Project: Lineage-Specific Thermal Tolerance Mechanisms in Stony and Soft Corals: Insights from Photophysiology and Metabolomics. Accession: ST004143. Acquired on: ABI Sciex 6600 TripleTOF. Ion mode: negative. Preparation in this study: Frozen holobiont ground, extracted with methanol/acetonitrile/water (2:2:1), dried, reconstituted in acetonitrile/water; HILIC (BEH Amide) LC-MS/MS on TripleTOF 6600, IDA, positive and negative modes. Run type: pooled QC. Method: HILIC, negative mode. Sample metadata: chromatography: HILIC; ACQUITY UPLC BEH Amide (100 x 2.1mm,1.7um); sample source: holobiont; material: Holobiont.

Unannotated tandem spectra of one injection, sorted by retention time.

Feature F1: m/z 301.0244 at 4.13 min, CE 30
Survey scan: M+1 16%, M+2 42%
mz | RA
--- | ---
159.0160 | 999
59.0138 | 444
201.0274 | 281
241.0096 | 154
157.0374 | 124
78.9192 | 88
115.0205 | 53

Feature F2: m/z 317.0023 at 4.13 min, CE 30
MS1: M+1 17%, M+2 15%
mz | RA
--- | ---
159.0137 | 999
116.9300 | 857
256.9880 | 822
59.0135 | 662
217.0075 | 618
298.9857 | 564
173.0175 | 521
174.9953 | 462
115.0257 | 400
190.9274 | 322
194.9002 | 228
142.9257 | 223
216.9957 | 137
194.9163 | 130
140.9979 | 111
272.9702 | 77

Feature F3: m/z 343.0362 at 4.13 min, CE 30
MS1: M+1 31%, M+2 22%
mz | RA
--- | ---
201.0246 | 999
59.0137 | 350
157.0376 | 248

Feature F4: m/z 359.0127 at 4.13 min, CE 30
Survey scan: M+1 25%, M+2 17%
mz | RA
--- | ---
217.0030 | 999
59.0147 | 238
173.0139 | 184
201.0241 | 167
156.9836 | 68
314.8599 | 39
157.0306 | 36

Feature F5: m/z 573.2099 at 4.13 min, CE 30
mz | RA
--- | ---
573.2063 | 999
241.0640 | 72

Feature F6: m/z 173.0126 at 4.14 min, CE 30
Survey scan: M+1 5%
mz | RA
--- | ---
136.9405 | 999
59.0212 | 262
76.9703 | 225

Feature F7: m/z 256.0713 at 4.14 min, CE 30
mz | RA
--- | ---
59.0148 | 999
61.9845 | 292

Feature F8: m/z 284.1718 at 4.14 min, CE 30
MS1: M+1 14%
mz | RA
--- | ---
61.9896 | 999
62.9869 | 69
59.0153 | 42

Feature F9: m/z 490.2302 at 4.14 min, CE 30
mz | RA
--- | ---
446.2150 | 999
490.2283 | 698
148.0474 | 274
460.2194 | 97

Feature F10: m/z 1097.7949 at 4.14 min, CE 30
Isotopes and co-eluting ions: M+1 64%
mz | RA
--- | ---
1097.7854 | 999
1097.8140 | 643
1097.8413 | 120

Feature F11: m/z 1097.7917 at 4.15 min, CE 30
mz | RA
--- | ---
1097.7905 | 999
1054.0242 | 25

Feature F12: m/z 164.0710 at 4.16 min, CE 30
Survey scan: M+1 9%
mz | RA
--- | ---
72.0095 | 999

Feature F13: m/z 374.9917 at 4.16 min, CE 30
mz | RA
--- | ---
217.0018 | 999
59.0144 | 141
173.0118 | 140

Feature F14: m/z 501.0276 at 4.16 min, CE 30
mz | RA
--- | ---
217.0056 | 999
201.0265 | 282
359.0096 | 257
482.9556 | 159
438.8503 | 152
419.0389 | 148
359.0231 | 137
59.0163 | 97

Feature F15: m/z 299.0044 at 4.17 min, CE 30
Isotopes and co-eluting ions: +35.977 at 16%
mz | RA
--- | ---
59.0134 | 999
173.0130 | 495
216.9995 | 410
156.9827 | 184
156.9904 | 135
201.0270 | 88
223.0444 | 69
198.9927 | 44
61.9917 | 36

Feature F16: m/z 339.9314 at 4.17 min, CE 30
mz | RA
--- | ---
248.9800 | 999
61.9889 | 122
259.9755 | 107

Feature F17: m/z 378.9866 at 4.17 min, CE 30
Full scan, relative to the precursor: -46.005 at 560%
mz | RA
--- | ---
220.9932 | 999
258.9614 | 649
177.0109 | 559
217.0022 | 445
59.0139 | 361
319.0556 | 120
300.9736 | 117
276.9595 | 112
216.9543 | 99
318.9967 | 60
276.9747 | 56
173.0099 | 44

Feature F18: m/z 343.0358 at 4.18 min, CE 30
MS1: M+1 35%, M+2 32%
mz | RA
--- | ---
201.0255 | 999
59.0133 | 559
157.0347 | 178

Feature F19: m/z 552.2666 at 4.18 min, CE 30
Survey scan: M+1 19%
mz | RA
--- | ---
478.2351 | 999
508.2447 | 916
290.1036 | 156
490.2316 | 152
508.2199 | 103
156.0680 | 86
59.0140 | 79
522.2403 | 52

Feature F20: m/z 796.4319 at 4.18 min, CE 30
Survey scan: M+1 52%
mz | RA
--- | ---
796.4418 | 999
752.4280 | 14

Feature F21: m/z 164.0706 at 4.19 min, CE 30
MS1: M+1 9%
mz | RA
--- | ---
103.0581 | 999

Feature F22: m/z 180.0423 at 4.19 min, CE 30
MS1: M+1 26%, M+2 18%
mz | RA
--- | ---
138.0237 | 999
79.9593 | 507
59.0142 | 218

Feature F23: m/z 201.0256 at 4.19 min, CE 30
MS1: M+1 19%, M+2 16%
mz | RA
--- | ---
59.0140 | 999

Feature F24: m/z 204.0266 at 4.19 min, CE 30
mz | RA
--- | ---
59.0135 | 999
60.0165 | 244
61.9906 | 186

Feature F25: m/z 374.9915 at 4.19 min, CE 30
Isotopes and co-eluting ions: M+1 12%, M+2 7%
mz | RA
--- | ---
217.0026 | 999
173.0142 | 171
59.0127 | 88
156.9784 | 36

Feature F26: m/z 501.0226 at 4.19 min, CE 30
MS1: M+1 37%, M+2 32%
mz | RA
--- | ---
217.0007 | 999
359.0144 | 940
400.9952 | 331
201.0171 | 328
217.0133 | 244
59.0145 | 76

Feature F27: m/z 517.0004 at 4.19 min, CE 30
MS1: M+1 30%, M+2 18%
mz | RA
--- | ---
217.0026 | 999
374.9939 | 943
374.9738 | 71

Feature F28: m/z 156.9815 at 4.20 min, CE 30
mz | RA
--- | ---
59.0145 | 999
61.0205 | 69

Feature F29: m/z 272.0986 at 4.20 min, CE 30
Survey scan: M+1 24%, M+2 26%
mz | RA
--- | ---
130.0886 | 999
59.0110 | 539
61.9889 | 184

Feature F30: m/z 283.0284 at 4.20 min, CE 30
mz | RA
--- | ---
61.9883 | 999
59.0137 | 169
157.0419 | 78
201.0202 | 60

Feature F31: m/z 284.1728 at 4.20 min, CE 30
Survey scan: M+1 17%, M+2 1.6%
mz | RA
--- | ---
61.9889 | 999
59.0163 | 670
183.1143 | 537
111.0304 | 376
116.0881 | 342
158.0378 | 299
202.0301 | 113

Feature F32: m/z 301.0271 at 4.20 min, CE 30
mz | RA
--- | ---
159.0166 | 999
59.0155 | 626
201.0149 | 529
174.9955 | 308
115.0261 | 300
283.0165 | 78

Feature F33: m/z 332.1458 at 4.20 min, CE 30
mz | RA
--- | ---
135.0189 | 999
110.0210 | 789
130.0930 | 613
259.9361 | 347
125.0341 | 240

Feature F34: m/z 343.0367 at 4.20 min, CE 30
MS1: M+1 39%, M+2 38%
mz | RA
--- | ---
201.0252 | 999
59.0133 | 646
157.0365 | 156
283.2598 | 105

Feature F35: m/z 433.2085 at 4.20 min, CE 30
mz | RA
--- | ---
370.9339 | 999
370.9839 | 799
316.9413 | 739
59.0131 | 80

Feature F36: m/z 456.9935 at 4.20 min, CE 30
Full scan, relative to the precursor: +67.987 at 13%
mz | RA
--- | ---
217.0024 | 999
374.9884 | 322

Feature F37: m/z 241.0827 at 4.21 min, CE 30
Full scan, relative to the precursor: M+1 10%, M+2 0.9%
mz | RA
--- | ---
114.9746 | 999
158.9633 | 587
57.0383 | 469
59.0131 | 358
98.0618 | 308
158.9537 | 196

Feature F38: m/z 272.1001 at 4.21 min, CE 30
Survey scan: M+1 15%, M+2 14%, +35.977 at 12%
mz | RA
--- | ---
130.0865 | 999
59.0120 | 92

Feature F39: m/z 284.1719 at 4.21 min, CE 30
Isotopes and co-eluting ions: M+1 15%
mz | RA
--- | ---
61.9890 | 999
202.0290 | 356
59.0127 | 327
183.1138 | 237

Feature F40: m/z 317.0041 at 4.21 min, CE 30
mz | RA
--- | ---
159.0167 | 999
256.9865 | 779
216.9989 | 667
59.0152 | 412
174.9896 | 355
298.9885 | 348
115.0264 | 324
116.9345 | 272
173.0134 | 176
140.9995 | 159
116.9219 | 109
201.0289 | 95
238.9681 | 52
214.9128 | 49

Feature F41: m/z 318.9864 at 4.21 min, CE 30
mz | RA
--- | ---
176.9725 | 999
203.0235 | 681
158.9643 | 517
59.0141 | 472
216.9998 | 302
161.0091 | 173

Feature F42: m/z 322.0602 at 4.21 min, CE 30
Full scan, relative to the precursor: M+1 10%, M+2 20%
mz | RA
--- | ---
147.0411 | 999
164.0714 | 867
59.0142 | 136
72.0113 | 50

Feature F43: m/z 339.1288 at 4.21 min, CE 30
mz | RA
--- | ---
94.0261 | 999
59.0145 | 279
280.1036 | 203
260.9516 | 196
167.0485 | 157

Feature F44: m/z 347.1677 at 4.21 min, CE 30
mz | RA
--- | ---
248.9863 | 999
59.0145 | 778
61.9901 | 548
248.9709 | 300
61.9863 | 199

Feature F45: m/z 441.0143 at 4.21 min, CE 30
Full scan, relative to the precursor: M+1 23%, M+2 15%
mz | RA
--- | ---
217.0009 | 999
201.0275 | 175

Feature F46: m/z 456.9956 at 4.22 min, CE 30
mz | RA
--- | ---
217.0045 | 999
412.8927 | 383
374.9893 | 292
173.0126 | 99

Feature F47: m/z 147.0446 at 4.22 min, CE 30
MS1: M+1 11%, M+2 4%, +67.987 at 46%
mz | RA
--- | ---
61.9896 | 999

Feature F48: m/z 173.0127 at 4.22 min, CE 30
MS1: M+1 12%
mz | RA
--- | ---
136.9371 | 999
136.9457 | 300
76.9709 | 150

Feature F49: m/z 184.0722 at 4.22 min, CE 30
mz | RA
--- | ---
41.9983 | 999

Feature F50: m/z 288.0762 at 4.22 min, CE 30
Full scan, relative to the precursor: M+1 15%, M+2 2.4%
mz | RA
--- | ---
130.0868 | 999
226.0419 | 198

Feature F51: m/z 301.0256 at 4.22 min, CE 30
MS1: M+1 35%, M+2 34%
mz | RA
--- | ---
159.0122 | 999
59.0154 | 622
201.0244 | 303
115.0250 | 229
141.0065 | 127

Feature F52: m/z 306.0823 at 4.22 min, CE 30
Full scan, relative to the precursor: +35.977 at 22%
mz | RA
--- | ---
164.0766 | 999
147.0431 | 946

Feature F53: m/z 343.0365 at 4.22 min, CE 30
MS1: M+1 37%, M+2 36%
mz | RA
--- | ---
201.0254 | 999
59.0144 | 329
157.0339 | 167

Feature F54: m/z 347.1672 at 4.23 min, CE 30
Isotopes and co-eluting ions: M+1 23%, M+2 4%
mz | RA
--- | ---
248.9835 | 999
61.9890 | 598

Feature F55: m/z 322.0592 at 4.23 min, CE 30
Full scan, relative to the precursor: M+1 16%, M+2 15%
mz | RA
--- | ---
164.0702 | 999
147.0427 | 757
72.9791 | 400

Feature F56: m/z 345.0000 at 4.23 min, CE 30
mz | RA
--- | ---
203.0229 | 999
226.1436 | 602
225.1377 | 601
59.0125 | 554
201.0230 | 312
202.0270 | 285
157.0302 | 251
61.9889 | 126
202.9829 | 86
159.0307 | 51
60.0188 | 31

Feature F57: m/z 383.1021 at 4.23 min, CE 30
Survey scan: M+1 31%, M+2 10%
mz | RA
--- | ---
159.0091 | 999
59.0145 | 744
61.9897 | 277
139.0318 | 208

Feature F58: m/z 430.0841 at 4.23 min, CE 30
mz | RA
--- | ---
288.0670 | 999
272.1001 | 971
201.0245 | 557
288.0797 | 266
59.0120 | 60

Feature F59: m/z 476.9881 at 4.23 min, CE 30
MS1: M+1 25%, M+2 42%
mz | RA
--- | ---
416.9515 | 999
216.9951 | 480
416.9704 | 222
334.9681 | 199
59.0136 | 167

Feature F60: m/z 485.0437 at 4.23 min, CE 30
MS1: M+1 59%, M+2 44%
mz | RA
--- | ---
201.0265 | 999

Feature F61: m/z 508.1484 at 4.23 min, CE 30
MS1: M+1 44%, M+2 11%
mz | RA
--- | ---
241.0763 | 999
383.1009 | 224
141.0176 | 153
141.0287 | 102

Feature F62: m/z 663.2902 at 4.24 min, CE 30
mz | RA
--- | ---
663.2955 | 999
663.3501 | 154

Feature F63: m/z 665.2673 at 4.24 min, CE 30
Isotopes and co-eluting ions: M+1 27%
mz | RA
--- | ---
128.0364 | 999
164.0720 | 905
249.0533 | 836
